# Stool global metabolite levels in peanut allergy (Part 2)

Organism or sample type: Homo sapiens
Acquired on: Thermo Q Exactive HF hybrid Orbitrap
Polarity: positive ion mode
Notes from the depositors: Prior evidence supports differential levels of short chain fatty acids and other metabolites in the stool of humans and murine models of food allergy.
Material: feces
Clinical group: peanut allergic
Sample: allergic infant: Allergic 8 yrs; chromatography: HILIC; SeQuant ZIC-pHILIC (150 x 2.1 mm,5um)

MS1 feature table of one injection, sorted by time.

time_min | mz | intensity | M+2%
12.42 | 199.0887 | 2.8e5 | -
12.42 | 361.1515 | 2.6e5 | -
12.42 | 273.1738 | 2.2e5 | -
12.42 | 540.1989 | 1.9e5 | -
12.42 | 325.1145 | 1.7e5 | -
12.42 | 540.2047 | 1.7e5 | -
12.42 | 239.0330 | 1.4e5 | -
12.42 | 180.0446 | 1.1e5 | -
12.42 | 178.0709 | 1.1e5 | -
12.44 | 247.1296 | 6.5e5 | -
12.44 | 130.0505 | 1.3e5 | -
12.44 | 247.1583 | 1.2e5 | -
12.44 | 149.0643 | 1.0e5 | -
12.46 | 160.0971 | 5.2e5 | -
12.46 | 169.0975 | 2.6e5 | -
12.46 | 162.9981 | 2.2e5 | -
12.46 | 150.0766 | 1.6e5 | -
12.46 | 166.0868 | 1.6e5 | -
12.46 | 223.0557 | 1.2e5 | -
12.46 | 201.1603 | 1.2e5 | -
12.48 | 139.0182 | 5.2e5 | -
12.48 | 234.0773 | 4.4e5 | -
12.48 | 176.0625 | 1.6e5 | -
12.50 | 212.1763 | 3.3e5 | -
12.50 | 232.1665 | 2.1e5 | -
12.50 | 284.1729 | 2.1e5 | -
12.50 | 152.1286 | 2.0e5 | -
12.50 | 325.1111 | 1.7e5 | -
12.50 | 206.1135 | 1.4e5 | -
12.52 | 176.0680 | 2.7e5 | -
12.52 | 232.1648 | 2.0e5 | -
12.52 | 156.5929 | 1.6e5 | -
12.54 | 284.1703 | 1.7e5 | -
12.56 | 167.9892 | 1.6e5 | -
12.63 | 127.0687 | 3.3e5 | -
12.63 | 140.0347 | 2.9e5 | -
12.63 | 86.0970 | 2.0e5 | -
12.65 | 163.0506 | 4.3e5 | -
12.65 | 234.0777 | 3.8e5 | -
12.65 | 191.0666 | 3.5e5 | -
12.65 | 315.1562 | 3.5e5 | -
12.65 | 235.0916 | 3.0e5 | -
12.65 | 94.0294 | 1.8e5 | -
12.65 | 231.0987 | 1.6e5 | -
12.65 | 187.1444 | 1.5e5 | -
12.65 | 113.0717 | 1.1e5 | -
12.67 | 267.1713 | 3.7e5 | -
12.67 | 188.0558 | 3.2e5 | -
12.67 | 267.1693 | 3.1e5 | -
12.67 | 98.0607 | 2.5e5 | -
12.67 | 147.0769 | 2.1e5 | -
12.67 | 102.0556 | 1.7e5 | -
12.69 | 315.1535 | 2.8e5 | -
12.69 | 168.0676 | 1.6e5 | -
12.69 | 231.0965 | 1.2e5 | -
12.69 | 286.1525 | 1.0e5 | -
12.72 | 187.0719 | 1.7e5 | -
12.72 | 132.0660 | 1.5e5 | -
12.72 | 358.2066 | 1.5e5 | -
12.72 | 150.0588 | 1.3e5 | -
12.74 | 303.1760 | 1.9e5 | -
12.74 | 286.1497 | 1.4e5 | -
12.74 | 242.1873 | 1.2e5 | -
12.74 | 158.1545 | 1.1e5 | -
12.74 | 219.1541 | 1.0e5 | -
12.76 | 303.1788 | 2.8e5 | -
12.76 | 234.0445 | 1.1e5 | -
12.76 | 358.2102 | 1.1e5 | -
12.76 | 212.1766 | 1.1e5 | -
12.78 | 172.0719 | 4.9e5 | -
12.78 | 235.0931 | 4.3e5 | -
12.78 | 248.1610 | 4.0e5 | -
12.78 | 191.1394 | 2.6e5 | -
12.78 | 74.0608 | 2.2e5 | -
12.78 | 102.0556 | 1.7e5 | -
12.78 | 173.1654 | 1.3e5 | -
12.80 | 132.0661 | 1.3e5 | -
12.84 | 242.0123 | 3.1e5 | -
12.84 | 100.0764 | 1.1e5 | -
12.89 | 342.1378 | 2.0e5 | -
12.89 | 146.0817 | 1.9e5 | -
12.89 | 240.1718 | 1.1e5 | -
12.91 | 342.1411 | 1.6e5 | -
12.91 | 249.0464 | 1.0e5 | -
12.94 | 197.0559 | 1.9e5 | -
12.94 | 88.0764 | 1.8e5 | -
12.94 | 409.1666 | 1.8e5 | -
12.94 | 413.1186 | 1.4e5 | -
12.94 | 241.0320 | 1.1e5 | -
12.94 | 130.0868 | 1.1e5 | -
12.96 | 413.1226 | 1.4e5 | -
12.96 | 222.0981 | 1.1e5 | -
12.96 | 249.0441 | 1.1e5 | -
12.96 | 158.1545 | 1.0e5 | -
12.98 | 197.0564 | 1.4e5 | -
12.98 | 221.0761 | 1.1e5 | -
13.04 | 106.0868 | 4.7e5 | -
13.04 | 221.0775 | 1.4e5 | -
13.06 | 289.1618 | 3.3e5 | 13
13.06 | 110.0718 | 1.0e5 | -
13.08 | 86.0971 | 2.2e5 | -
13.08 | 262.1038 | 1.6e5 | -
13.08 | 351.1782 | 1.1e5 | -
13.12 | 360.1513 | 2.9e5 | -
13.12 | 133.0976 | 2.5e5 | -
13.12 | 289.1628 | 2.0e5 | -
13.12 | 218.0663 | 1.4e5 | -
13.12 | 248.1251 | 1.3e5 | -
13.12 | 248.1231 | 1.1e5 | -
13.12 | 319.1593 | 1.0e5 | -
13.12 | 134.0453 | 1.0e5 | -
13.15 | 261.1561 | 4.9e5 | -
13.15 | 100.0763 | 1.4e5 | -
13.15 | 239.0146 | 1.3e5 | -
13.19 | 244.1663 | 2.8e5 | -
13.19 | 307.1597 | 1.6e5 | -
13.21 | 278.1249 | 4.2e5 | -
13.23 | 365.1068 | 2.7e5 | -
13.23 | 239.0132 | 1.8e5 | -
13.23 | 148.0972 | 1.5e5 | -
13.25 | 262.1388 | 2.0e5 | 11
13.25 | 307.1623 | 1.8e5 | -
13.25 | 157.0806 | 1.3e5 | -
13.25 | 249.1455 | 1.1e5 | -
13.27 | 266.1438 | 1.3e5 | -
13.29 | 262.1407 | 2.4e5 | -
13.31 | 146.0816 | 1.5e5 | -
13.39 | 133.0975 | 5.6e5 | -
13.42 | 147.1131 | 3.2e5 | -
13.42 | 239.0143 | 1.8e5 | -
13.42 | 244.1414 | 1.6e5 | -
13.42 | 249.1435 | 1.2e5 | -
13.44 | 227.0646 | 2.1e5 | -
13.46 | 241.0282 | 1.8e5 | -
13.46 | 244.1398 | 1.7e5 | -
13.46 | 128.9540 | 1.2e5 | -
13.46 | 105.0429 | 1.0e5 | -
13.48 | 267.1574 | 1.6e5 | -
13.50 | 267.1552 | 1.3e5 | -
13.52 | 233.1502 | 1.7e5 | -
13.56 | 203.0530 | 4.7e5 | -
13.56 | 241.0287 | 1.1e5 | -
13.56 | 132.0660 | 1.0e5 | -
13.58 | 234.1457 | 1.1e5 | -
13.61 | 171.1495 | 2.8e5 | -
13.61 | 304.1625 | 2.5e5 | -
13.61 | 166.0867 | 1.1e5 | -
13.63 | 435.1956 | 2.1e5 | -
13.65 | 174.0402 | 2.0e5 | -
13.65 | 435.1993 | 1.7e5 | -
13.67 | 86.0971 | 2.4e5 | -
13.71 | 191.0667 | 2.6e5 | -
13.71 | 202.1313 | 1.3e5 | -
13.75 | 276.1563 | 1.9e5 | -
13.75 | 319.1625 | 1.2e5 | -
13.77 | 142.0979 | 1.8e5 | -
13.77 | 319.1597 | 1.6e5 | -
13.84 | 86.0971 | 2.6e5 | -
13.88 | 177.1236 | 1.2e5 | -
13.88 | 134.0452 | 1.2e5 | -
13.90 | 177.0509 | 4.0e5 | -
13.92 | 247.1849 | 5.2e5 | -
13.94 | 394.1944 | 2.5e5 | -
13.94 | 263.1603 | 2.3e5 | -
13.94 | 148.0973 | 9.8e4 | -
13.98 | 394.1917 | 2.6e5 | -
13.98 | 203.2235 | 1.1e5 | -
14.01 | 295.1503 | 5.6e5 | -
14.01 | 86.0971 | 2.3e5 | -
14.09 | 132.1387 | 2.7e5 | -
14.09 | 267.1574 | 1.2e5 | 16
14.09 | 228.1701 | 1.1e5 | -
14.09 | 337.1702 | 9.9e4 | -
14.16 | 161.1289 | 1.2e5 | -
14.18 | 100.1127 | 1.0e5 | -
14.20 | 86.0971 | 2.1e5 | -
14.20 | 105.0429 | 1.2e5 | -
14.25 | 168.9464 | 1.2e5 | -
14.25 | 122.0068 | 1.1e5 | -
14.27 | 205.1187 | 5.6e5 | -
14.27 | 97.9920 | 2.6e5 | -
14.31 | 228.1710 | 2.5e5 | -
14.34 | 309.1656 | 5.0e5 | -
14.34 | 171.1131 | 4.8e5 | -
14.39 | 209.1395 | 2.5e5 | -
14.39 | 203.2236 | 1.2e5 | -
14.45 | 86.0971 | 2.1e5 | -
14.47 | 163.1332 | 2.9e5 | -
14.54 | 194.1028 | 1.7e5 | -
14.54 | 246.1820 | 1.6e5 | -
14.54 | 228.1716 | 1.0e5 | -
14.58 | 301.1357 | 1.6e5 | -
14.61 | 301.1378 | 2.0e5 | -
14.63 | 280.1585 | 1.9e5 | -
14.63 | 180.0448 | 1.8e5 | -
14.69 | 97.9919 | 2.0e5 | -
14.71 | 248.0756 | 1.4e5 | -
14.73 | 233.1614 | 5.9e5 | -
14.73 | 248.0770 | 1.4e5 | -
14.80 | 106.0867 | 6.6e5 | -
14.82 | 88.0764 | 1.9e5 | -
14.82 | 276.1565 | 1.0e5 | -
14.84 | 101.1079 | 1.0e5 | -
14.87 | 263.0881 | 1.5e5 | -
14.87 | 205.1553 | 1.0e5 | -
14.89 | 263.0863 | 1.3e5 | -
14.91 | 324.0910 | 1.2e5 | -
14.93 | 226.1554 | 1.2e5 | -
14.93 | 324.0937 | 1.1e5 | -
14.95 | 214.0909 | 2.7e5 | -
14.95 | 137.9836 | 1.8e5 | -
14.95 | 167.1183 | 1.3e5 | -
14.95 | 137.1077 | 1.0e5 | -
14.95 | 176.1033 | 9.8e4 | -
14.97 | 142.9389 | 6.5e5 | -
14.97 | 86.0971 | 2.7e5 | -
15.03 | 213.0986 | 6.0e5 | -
15.03 | 270.0612 | 2.8e5 | -
15.03 | 262.8887 | 1.1e5 | -
15.03 | 183.9656 | 1.1e5 | -
15.03 | 149.1078 | 1.0e5 | -
15.05 | 86.0971 | 2.3e5 | -
15.12 | 263.1590 | 1.3e5 | -
15.14 | 279.1556 | 6.6e5 | -
15.14 | 164.9209 | 2.5e5 | -
15.14 | 263.1609 | 1.6e5 | -
15.14 | 205.1551 | 1.5e5 | -
15.16 | 103.0582 | 1.5e5 | -
15.20 | 88.0764 | 1.9e5 | -
15.29 | 89.0716 | 2.0e5 | -
15.29 | 168.9464 | 1.1e5 | -
15.29 | 270.1934 | 1.1e5 | -
15.33 | 279.1562 | 2.1e5 | -
15.33 | 74.0608 | 1.9e5 | -
15.33 | 228.1346 | 1.1e5 | -
15.42 | 228.1348 | 1.5e5 | -
15.42 | 214.0911 | 1.1e5 | -
15.44 | 122.0069 | 9.8e4 | -
15.46 | 100.0763 | 3.2e5 | -
15.46 | 104.1265 | 1.2e5 | -
15.46 | 270.1912 | 1.2e5 | -
15.49 | 117.1027 | 3.6e5 | -
15.53 | 86.0971 | 1.8e5 | -
15.53 | 120.9727 | 1.8e5 | -
15.55 | 88.0763 | 1.7e5 | -
15.55 | 104.0875 | 1.3e5 | -
15.58 | 104.1266 | 2.9e5 | -
15.58 | 104.0890 | 1.6e5 | -
15.58 | 137.9842 | 1.5e5 | -
15.58 | 148.0608 | 1.1e5 | -
15.60 | 106.0867 | 4.2e5 | -
15.60 | 213.0984 | 1.5e5 | -
15.62 | 104.0883 | 2.4e5 | -
15.64 | 104.0716 | 4.5e5 | -
15.66 | 97.9919 | 2.9e5 | -
15.68 | 197.1287 | 4.6e5 | -
15.68 | 72.0815 | 1.0e5 | -
15.71 | 105.1046 | 1.0e5 | -
15.73 | 104.0888 | 2.8e5 | -
15.75 | 104.1266 | 3.2e5 | -
15.79 | 186.9445 | 1.2e5 | -
15.81 | 104.1268 | 2.2e5 | -
15.81 | 86.0971 | 1.9e5 | -
15.81 | 137.9842 | 1.5e5 | -
15.83 | 147.1131 | 3.9e5 | -
15.83 | 104.1267 | 2.7e5 | -
15.83 | 120.0659 | 1.3e5 | -
15.83 | 168.0296 | 1.3e5 | -
15.85 | 105.0428 | 1.2e5 | -
15.85 | 130.0867 | 1.2e5 | -
15.89 | 104.0885 | 1.9e5 | -
15.89 | 203.2228 | 1.2e5 | -
15.91 | 309.1666 | 1.8e5 | -
15.91 | 130.0868 | 1.1e5 | -
15.94 | 100.1127 | 1.0e5 | -
15.96 | 97.9919 | 2.7e5 | -
16.00 | 90.0920 | 5.9e5 | -
16.00 | 309.1642 | 2.1e5 | -
16.04 | 105.0428 | 1.5e5 | -
16.04 | 203.2237 | 1.2e5 | -
16.11 | 122.0717 | 1.4e5 | -
16.17 | 239.1395 | 1.5e5 | -
16.17 | 200.1399 | 1.0e5 | -
16.19 | 146.9807 | 3.4e5 | -
16.19 | 266.1140 | 1.3e5 | -
16.19 | 214.0912 | 1.1e5 | -
16.21 | 309.1664 | 1.9e5 | -
16.23 | 86.0971 | 2.1e5 | -
16.23 | 239.1382 | 1.6e5 | -
16.25 | 122.0718 | 2.4e5 | -
16.25 | 168.0294 | 1.1e5 | -
16.28 | 137.9842 | 2.1e5 | -
16.28 | 203.2235 | 1.4e5 | -
16.30 | 120.0660 | 1.3e5 | -
16.34 | 122.0718 | 2.7e5 | -
16.34 | 214.0912 | 1.1e5 | -
16.43 | 266.1160 | 1.3e5 | -
16.47 | 238.1551 | 5.8e5 | -
16.56 | 122.0718 | 1.9e5 | -
16.56 | 236.1500 | 1.2e5 | -
16.56 | 204.1542 | 1.1e5 | -
16.56 | 102.1032 | 1.0e5 | -
16.58 | 120.9727 | 2.6e5 | -
16.58 | 122.0067 | 2.4e5 | -
16.58 | 137.9842 | 2.2e5 | -
16.58 | 213.0992 | 1.9e5 | -
16.58 | 169.0976 | 1.9e5 | -
16.71 | 227.1397 | 1.1e5 | -
16.78 | 147.1131 | 3.5e5 | -
16.80 | 88.0763 | 3.9e5 | -
16.84 | 254.1493 | 2.0e5 | -
16.91 | 168.9464 | 2.7e5 | -
16.91 | 257.1497 | 2.5e5 | -
16.91 | 254.1504 | 2.4e5 | -
16.91 | 138.0918 | 1.5e5 | -
16.91 | 121.0652 | 1.0e5 | -
17.00 | 257.1504 | 1.1e5 | -
17.02 | 219.1705 | 3.6e5 | -
17.02 | 137.9842 | 2.1e5 | -
17.02 | 216.1565 | 1.6e5 | -
17.02 | 238.1556 | 1.4e5 | -
17.04 | 203.2234 | 1.6e5 | -
17.04 | 202.9220 | 1.4e5 | -
17.04 | 182.1028 | 1.3e5 | -
17.06 | 152.1281 | 4.0e5 | -
17.06 | 97.9919 | 3.7e5 | -
17.11 | 186.9444 | 2.7e5 | -
17.11 | 164.1285 | 2.6e5 | -
17.11 | 216.1570 | 1.2e5 | -
17.13 | 146.1290 | 5.1e5 | -
17.13 | 301.1403 | 2.0e5 | -
17.15 | 102.0919 | 2.2e5 | -
17.21 | 301.1379 | 1.5e5 | -
17.23 | 169.0975 | 2.6e5 | -
17.23 | 180.1596 | 1.2e5 | -
17.26 | 239.1388 | 1.7e5 | -
17.26 | 166.0649 | 1.3e5 | -
17.26 | 141.0513 | 1.1e5 | -
17.28 | 144.6180 | 1.7e5 | -
17.28 | 256.1754 | 1.1e5 | -
17.30 | 130.0866 | 1.5e5 | -
17.32 | 189.1124 | 1.2e5 | -
17.32 | 299.1614 | 1.1e5 | -
17.38 | 244.1365 | 3.2e5 | -
17.38 | 70.0659 | 2.5e5 | -
17.38 | 239.1398 | 1.0e5 | -
17.43 | 139.0869 | 1.5e5 | -
17.51 | 177.0614 | 6.1e5 | -
17.53 | 213.0988 | 1.7e5 | -
17.53 | 217.0543 | 1.1e5 | -
17.53 | 183.1132 | 9.9e4 | -
17.60 | 70.0659 | 5.5e5 | -
17.66 | 86.0971 | 1.5e5 | -
17.66 | 234.0761 | 1.1e5 | -
17.68 | 133.0702 | 2.1e5 | -
17.68 | 213.0988 | 1.7e5 | -
17.68 | 345.1670 | 1.4e5 | -
17.68 | 177.1025 | 1.1e5 | 7
17.72 | 345.1638 | 1.3e5 | -
17.72 | 125.0383 | 1.2e5 | -
17.76 | 133.1247 | 2.0e5 | -
17.76 | 133.0705 | 1.1e5 | -
17.78 | 70.0659 | 3.6e5 | -
17.78 | 152.1285 | 3.0e5 | -
17.78 | 287.1610 | 2.8e5 | -
17.78 | 177.1027 | 1.2e5 | -
17.80 | 234.0778 | 1.5e5 | -
17.80 | 329.1690 | 1.1e5 | -
17.83 | 329.1720 | 1.3e5 | -
17.89 | 243.1346 | 1.6e5 | -
17.95 | 86.0971 | 1.6e5 | -
18.04 | 173.1401 | 1.0e5 | -
18.06 | 301.1395 | 3.1e5 | -
18.11 | 247.1847 | 3.8e5 | 3
18.11 | 109.0766 | 9.9e4 | -
18.13 | 90.0920 | 5.9e5 | -
18.13 | 274.1488 | 1.2e5 | -
18.15 | 130.0866 | 1.0e5 | -
18.22 | 137.9842 | 2.4e5 | -
18.22 | 234.0777 | 1.6e5 | -
18.22 | 100.0763 | 1.2e5 | -
18.26 | 86.0971 | 3.1e5 | -
18.28 | 189.1350 | 3.1e5 | -
18.31 | 171.1495 | 2.5e5 | -
18.31 | 180.0448 | 2.3e5 | -
18.31 | 234.0777 | 1.8e5 | -
18.31 | 105.0429 | 1.1e5 | -
18.33 | 120.9727 | 2.6e5 | -
18.33 | 319.1598 | 1.5e5 | -
18.33 | 166.0648 | 1.5e5 | -
18.33 | 319.1622 | 1.5e5 | -
18.33 | 203.2235 | 1.4e5 | -
18.33 | 120.1024 | 1.2e5 | -
18.33 | 333.1639 | 1.1e5 | -
18.33 | 124.0422 | 9.8e4 | -
18.39 | 202.9219 | 1.2e5 | -
18.39 | 252.1350 | 1.1e5 | -
18.41 | 97.9919 | 3.6e5 | -
18.41 | 122.0067 | 3.0e5 | -
18.41 | 168.9464 | 2.4e5 | -
